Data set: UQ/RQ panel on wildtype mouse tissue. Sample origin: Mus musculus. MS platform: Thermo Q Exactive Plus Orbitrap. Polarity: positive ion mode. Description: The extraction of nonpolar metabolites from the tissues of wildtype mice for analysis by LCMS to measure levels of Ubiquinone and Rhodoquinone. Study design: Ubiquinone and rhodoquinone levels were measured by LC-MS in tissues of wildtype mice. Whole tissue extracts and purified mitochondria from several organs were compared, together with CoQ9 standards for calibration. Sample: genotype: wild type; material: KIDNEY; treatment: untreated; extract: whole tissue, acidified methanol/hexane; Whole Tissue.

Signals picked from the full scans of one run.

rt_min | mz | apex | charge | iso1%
4.56 | 856.733 | 1.0e5 | - | -
4.56 | 646.535 | 8.8e4 | - | -
4.56 | 987.714 | 8.8e4 | - | -
4.56 | 979.669 | 7.6e4 | - | -
4.56 | 673.609 | 6.3e4 | - | -
4.57 | 772.586 | 2.3e5 | - | -
4.57 | 712.588 | 2.0e5 | 1 | 71
4.57 | 629.540 | 2.0e5 | - | -
4.57 | 775.580 | 2.0e5 | - | -
4.57 | 721.486 | 1.9e5 | 1 | 74
4.57 | 721.577 | 1.8e5 | - | -
4.57 | 919.716 | 1.6e5 | - | -
4.57 | 631.555 | 1.4e5 | - | -
4.57 | 803.564 | 1.2e5 | - | -
4.57 | 671.563 | 1.2e5 | - | -
4.57 | 673.596 | 1.0e5 | - | -
4.57 | 860.637 | 8.2e4 | - | -
4.57 | 876.653 | 6.8e4 | - | -
4.57 | 698.591 | 6.2e4 | - | -
4.57 | 607.560 | 6.0e4 | - | -
4.58 | 843.624 | 1.8e5 | - | -
4.58 | 865.587 | 1.2e5 | - | -
4.58 | 981.281 | 9.6e4 | 1 | 85
4.59 | 927.728 | 2.8e5 | 1 | 65
4.59 | 673.489 | 2.3e5 | - | -
4.59 | 688.601 | 2.2e5 | 1 | 49
4.59 | 863.616 | 1.9e5 | 1 | 51
4.59 | 980.278 | 7.9e4 | - | -
4.59 | 964.845 | 6.0e4 | - | -
4.59 | 624.597 | 5.8e4 | - | -
4.60 | 780.652 | 1.8e5 | - | -
4.60 | 970.739 | 1.6e5 | - | -
4.60 | 945.712 | 1.6e5 | - | -
4.60 | 985.724 | 7.9e4 | 1 | 86
4.62 | 960.765 | 1.3e5 | - | -
4.62 | 671.578 | 1.3e5 | - | -
4.62 | 645.591 | 1.2e5 | - | -
4.62 | 630.557 | 1.1e5 | - | -
4.62 | 891.705 | 7.8e4 | - | -
4.63 | 608.504 | 2.5e5 | - | -
